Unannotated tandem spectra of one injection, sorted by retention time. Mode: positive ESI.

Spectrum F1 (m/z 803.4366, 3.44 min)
- STRONG: 413.2101
- MEDIUM: 727.2662, 726.2582, 467.2022, 414.2213
- WEAK: 727.2292, 726.1190, 494.1714, 493.1549, 441.1946

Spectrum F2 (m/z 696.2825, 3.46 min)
- STRONG: 696.2833, 482.2118, 481.2029
- MEDIUM: 581.2601, 464.1841, 437.1701, 413.2061, 353.1483, 307.1457, 169.0601

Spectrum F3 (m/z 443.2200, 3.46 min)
- STRONG: 364.1334, 234.0917, 131.0508
- MEDIUM: 403.1478, 403.1203, 373.1436, 365.2224, 267.1649, 246.0663, 103.0547

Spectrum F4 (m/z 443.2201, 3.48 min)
- STRONG: 443.2166, 364.1401
- MEDIUM: 381.1856, 373.1428, 354.0678, 287.0665, 269.0646, 265.1056, 238.0837, 178.0987

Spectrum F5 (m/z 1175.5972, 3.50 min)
- STRONG: 711.3021, 710.2996
- MEDIUM: 726.2460, 712.3044
- WEAK: 727.2632, 708.2898, 707.8029, 707.2795, 688.3130, 362.1569

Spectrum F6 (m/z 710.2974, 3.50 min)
- STRONG: 710.3001
- MEDIUM: 707.7915, 707.3018, 596.2825, 595.2741, 496.2210, 495.2177, 299.1744
- WEAK: 708.2830, 367.1644

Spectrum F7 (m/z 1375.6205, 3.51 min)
- STRONG: 689.3248, 688.3138, 475.2374, 362.1519
- MEDIUM: 476.2455, 363.1554, 345.1325, 327.1644
- WEAK: 690.3010, 457.2130

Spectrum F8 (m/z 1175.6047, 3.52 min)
- STRONG: 711.2946, 710.2981
- MEDIUM: 712.2961, 707.2944, 688.3323, 362.1623, 327.1758
- WEAK: 727.2336, 709.2395, 475.2338

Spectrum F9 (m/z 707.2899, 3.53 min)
- STRONG: 707.2955
- MEDIUM: 688.3179, 595.2773, 495.2249, 495.2048, 493.1701, 362.1539, 345.1276, 300.1792, 299.1689

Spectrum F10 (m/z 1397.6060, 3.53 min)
- STRONG: 711.3026, 710.3011
- MEDIUM: 712.3118, 707.7993, 707.2889
- WEAK: 1397.6057, 726.2710, 708.2945, 688.3164, 362.1517

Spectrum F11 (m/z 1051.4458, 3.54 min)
- STRONG: 726.2758, 708.2959, 707.7888, 707.2876, 688.3139, 362.1562
- MEDIUM: 727.2760, 710.2835, 689.3210, 475.2398

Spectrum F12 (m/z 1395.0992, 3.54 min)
- STRONG: 710.2993
- MEDIUM: 711.3000, 708.2945, 707.7940, 707.2933
- WEAK: 1051.4464, 712.2796, 689.3250, 688.3267, 362.1546

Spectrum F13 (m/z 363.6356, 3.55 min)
- STRONG: 287.0452, 265.0911, 256.0990, 255.1212, 252.0827, 216.0893, 214.0837, 213.0838, 131.0470, 103.0491

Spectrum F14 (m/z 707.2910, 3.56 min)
- STRONG: 707.2944, 299.1746
- MEDIUM: 688.3093, 595.2731, 495.2227, 494.1731, 493.1691, 467.1807, 362.1525, 214.0873

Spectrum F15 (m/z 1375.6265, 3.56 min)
- STRONG: 689.3241, 688.3196, 475.2377, 362.1544
- MEDIUM: 690.3315, 476.2475, 363.1574, 327.1636
- WEAK: 458.2179, 345.1269

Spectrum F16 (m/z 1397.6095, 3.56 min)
- STRONG: 711.3062, 710.3000
- MEDIUM: 712.3079, 707.7828, 707.2964
- WEAK: 1397.6053, 726.2577, 708.2617, 688.3254, 362.1586

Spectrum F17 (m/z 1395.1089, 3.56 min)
- STRONG: 711.3048, 710.3013
- MEDIUM: 707.8057, 707.2892
- WEAK: 726.2712, 712.3127, 708.2823, 707.7692, 688.3140, 362.1405

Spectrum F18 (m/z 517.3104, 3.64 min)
- STRONG: 517.3143
- MEDIUM: 515.2726, 500.2735, 499.2932, 499.2541, 437.2588, 267.0742, 214.9892
- WEAK: 422.9995, 254.1017

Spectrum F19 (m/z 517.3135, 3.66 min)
- STRONG: 517.3099
- MEDIUM: 439.1394
- WEAK: 515.1683, 455.3122, 133.1068, 95.0919

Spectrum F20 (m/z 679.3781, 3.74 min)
- STRONG: 679.3840
- MEDIUM: 651.4021, 619.2693, 553.2702
- WEAK: 652.3668, 523.2846, 467.2695, 283.1367

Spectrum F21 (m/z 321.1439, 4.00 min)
- STRONG: 240.9876, 180.9860, 162.9732
- MEDIUM: 259.0038, 242.9871, 166.9706, 164.9637, 163.9790
- WEAK: 241.9985, 198.9943

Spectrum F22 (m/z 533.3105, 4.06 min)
- STRONG: 533.3104, 515.2946, 269.1901
- MEDIUM: 517.3124, 516.3033, 411.2741, 253.1966, 251.1725, 199.1489, 113.0604

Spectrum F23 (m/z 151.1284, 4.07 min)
- STRONG: 151.1267, 135.1036, 134.0978
- MEDIUM: 139.0086, 138.0183, 136.1098, 129.0106, 108.0186, 107.0764, 90.0028

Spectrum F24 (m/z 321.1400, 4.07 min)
- STRONG: 180.9847, 162.9728
- MEDIUM: 260.9927, 259.0056, 240.9848, 198.9955, 182.9865, 166.9644, 164.9675, 163.9727

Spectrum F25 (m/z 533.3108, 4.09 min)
- STRONG: 533.3138, 515.2933
- MEDIUM: 516.2965, 457.2518, 429.3039, 411.2891, 281.2310, 269.1958, 189.1633, 159.1179

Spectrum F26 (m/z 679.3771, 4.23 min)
- STRONG: 679.3789
- WEAK: 652.3920, 651.3791, 651.3311, 633.3843, 561.2842, 552.2800, 538.2734, 348.6791, 337.1479

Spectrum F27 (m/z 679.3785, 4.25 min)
- STRONG: 679.3792
- WEAK: 661.3506, 661.3321, 652.3617, 651.3746, 651.3088, 633.3857, 553.3040, 552.3152, 495.2300

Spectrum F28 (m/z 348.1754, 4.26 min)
- STRONG: 348.1736, 339.1703
- MEDIUM: 339.6649
- WEAK: 296.1092, 258.1013, 251.1111, 248.1295, 242.1068, 240.1108, 120.0769

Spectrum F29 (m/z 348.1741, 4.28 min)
- STRONG: 348.1764
- MEDIUM: 339.6683, 339.1694
- WEAK: 340.1818, 339.0922, 321.1254, 320.1431, 231.1091, 213.0980, 168.0160

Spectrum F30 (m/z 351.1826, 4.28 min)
- STRONG: 351.1791, 348.6726
- MEDIUM: 349.6732, 349.1773, 348.1734, 340.6618, 340.1600, 339.6675, 331.7003
- WEAK: 339.1707

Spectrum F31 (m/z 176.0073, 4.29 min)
- STRONG: 146.0068, 116.0054, 107.0004
- MEDIUM: 147.0091, 137.0000, 125.0095, 117.0026, 107.9984, 97.9940
- WEAK: 99.9879

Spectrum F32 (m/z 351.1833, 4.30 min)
- STRONG: 351.1809, 348.6751
- MEDIUM: 349.1848, 340.1668, 339.6722
- WEAK: 348.1764, 341.6879, 331.1711, 258.1222, 91.0537

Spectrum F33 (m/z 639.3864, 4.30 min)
- STRONG: 639.3887, 492.3116, 379.2373, 308.1923, 195.1104, 167.1159
- MEDIUM: 612.3936, 611.3927, 493.3067, 380.2370

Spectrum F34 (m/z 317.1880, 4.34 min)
- STRONG: 180.9844, 162.9730
- MEDIUM: 240.9858
- WEAK: 258.9970, 257.9802, 198.9962, 181.9906, 163.9701, 162.9282, 152.9824

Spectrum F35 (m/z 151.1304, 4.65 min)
- STRONG: 151.1316, 138.0197, 136.1078, 135.1035, 134.0926
- MEDIUM: 149.0165, 148.1157, 123.0091, 120.0823, 108.0099

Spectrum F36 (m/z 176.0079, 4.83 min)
- STRONG: 116.0054, 107.0007
- MEDIUM: 147.0096, 146.0062, 137.0001, 125.0096, 117.0038, 107.9926, 98.9980, 97.9946

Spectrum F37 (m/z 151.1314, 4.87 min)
- STRONG: 135.1056
- MEDIUM: 151.1308, 138.0165, 136.1110, 134.0977, 133.0887, 122.0064, 109.0044, 108.0170, 107.0745

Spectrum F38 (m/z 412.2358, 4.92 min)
- STRONG: 375.2535, 369.1810, 363.2125, 335.2237, 289.1137, 255.9491, 255.1263, 253.1864, 233.1515, 183.0964

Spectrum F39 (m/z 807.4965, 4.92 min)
- STRONG: 416.2459, 415.2453
- MEDIUM: 417.2587, 412.8346, 255.1194, 183.0939
- WEAK: 417.2095

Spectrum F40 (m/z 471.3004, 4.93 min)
- STRONG: 375.2544, 233.1531
- MEDIUM: 471.3069, 376.2554, 357.2424, 215.1481, 206.1673, 205.1522, 187.1457, 125.0938

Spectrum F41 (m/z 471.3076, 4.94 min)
- STRONG: 471.3036, 375.2523, 233.1537
- MEDIUM: 376.2575, 358.2260, 357.2386, 205.1583, 137.0909, 125.0953, 97.1049

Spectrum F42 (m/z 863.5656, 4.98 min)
- STRONG: 471.3140, 415.2451
- MEDIUM: 472.3207, 416.2486
- WEAK: 863.5649, 472.2921, 417.2151, 416.0407, 256.1235, 255.1239

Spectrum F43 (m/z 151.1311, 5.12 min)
- STRONG: 135.1033
- MEDIUM: 151.1307, 139.0106, 134.0923, 120.0894, 110.0160, 107.0741
- WEAK: 136.1061, 132.0058, 121.0717

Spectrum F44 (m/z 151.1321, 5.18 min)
- STRONG: 135.1046, 134.0954
- MEDIUM: 151.1331, 138.0169, 120.0795
- WEAK: 136.1058, 118.9948, 109.0106, 107.0766

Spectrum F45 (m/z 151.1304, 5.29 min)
- STRONG: 135.1045
- MEDIUM: 151.1281, 139.0199, 136.1053, 134.0973, 131.9999, 121.0812, 110.0078, 108.0136, 107.0747

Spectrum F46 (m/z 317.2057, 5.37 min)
- STRONG: 240.9868, 180.9859, 162.9729
- MEDIUM: 317.2091, 297.1469, 258.9837
- WEAK: 200.0089, 198.9991, 163.9659, 146.0026

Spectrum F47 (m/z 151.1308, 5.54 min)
- STRONG: 151.1279, 135.1032, 134.0964
- MEDIUM: 139.0102, 136.1046, 120.0828, 109.0210, 108.0112, 99.0087, 93.0527

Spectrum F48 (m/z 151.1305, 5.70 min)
- STRONG: 151.1317, 136.1124, 135.1033, 134.0978
- MEDIUM: 139.0141, 138.0214, 120.0828, 108.0165, 65.9629

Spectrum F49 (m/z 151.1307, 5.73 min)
- STRONG: 151.1329, 135.1046
- MEDIUM: 134.0940, 120.0786
- WEAK: 138.0163, 129.0075, 99.0086

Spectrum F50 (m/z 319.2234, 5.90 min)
- STRONG: 240.9867, 180.9849, 162.9711
- MEDIUM: 258.9990, 242.9877, 241.9975
- WEAK: 116.9630

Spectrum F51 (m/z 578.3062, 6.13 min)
- STRONG: 578.3037
- MEDIUM: 559.1199, 527.1015, 506.2608, 506.2234, 479.2507, 478.2441, 406.1896, 364.1719, 292.1308

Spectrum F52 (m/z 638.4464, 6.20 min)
- STRONG: 540.3980, 539.3890, 440.3172, 440.2774, 327.2241, 299.2335, 239.2050, 228.1605, 100.1134
- MEDIUM: 328.2175

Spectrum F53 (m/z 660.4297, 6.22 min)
- STRONG: 660.4355
- MEDIUM: 533.3287, 461.2688
- WEAK: 588.3755, 588.3410, 534.3155, 477.2681, 434.2532, 362.2104, 362.1685

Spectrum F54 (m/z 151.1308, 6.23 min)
- STRONG: 135.1044, 134.0971
- MEDIUM: 151.1306, 136.1082, 121.0883, 120.0816
- WEAK: 148.1205, 138.0168, 133.0926, 117.0555

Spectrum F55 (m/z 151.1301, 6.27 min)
- STRONG: 136.1089, 135.1049, 134.0981
- MEDIUM: 151.1330, 120.0788
- WEAK: 148.1182, 138.0258, 135.0708, 131.9997, 109.0128

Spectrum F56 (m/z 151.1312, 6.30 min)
- STRONG: 135.1038, 134.0971
- MEDIUM: 151.1308, 148.1075, 120.0805
- WEAK: 139.0012, 137.1037, 136.1117, 116.9316, 110.0081

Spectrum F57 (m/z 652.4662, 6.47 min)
- STRONG: 652.4599
- MEDIUM: 553.3904, 454.3143, 440.3067, 342.2371, 341.2457, 327.2284, 313.2477, 299.2398, 228.1520

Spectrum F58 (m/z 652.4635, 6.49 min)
- STRONG: 652.4617, 327.2265
- MEDIUM: 553.3881, 440.3032, 341.2454, 328.2285, 313.2503, 300.2401, 299.2280, 228.1550

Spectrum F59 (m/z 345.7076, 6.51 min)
- STRONG: 345.7092
- MEDIUM: 273.1159, 268.1704, 259.1670, 259.1418, 210.1520, 100.1111
- WEAK: 323.1744, 287.1812, 184.0510

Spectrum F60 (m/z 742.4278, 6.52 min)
- STRONG: 697.4294, 696.4280, 675.4474, 674.4460, 624.3632
- MEDIUM: 676.4435, 640.3540, 625.3665, 515.2928, 190.0773

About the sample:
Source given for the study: Fungi
Acquired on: maXis
Study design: A collection of fungal isolates from varied environments profiled by LC-MS on a maXis instrument for the GNPS platform.
Method: maXis
Data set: Fungi Collection
Tags: Fungi
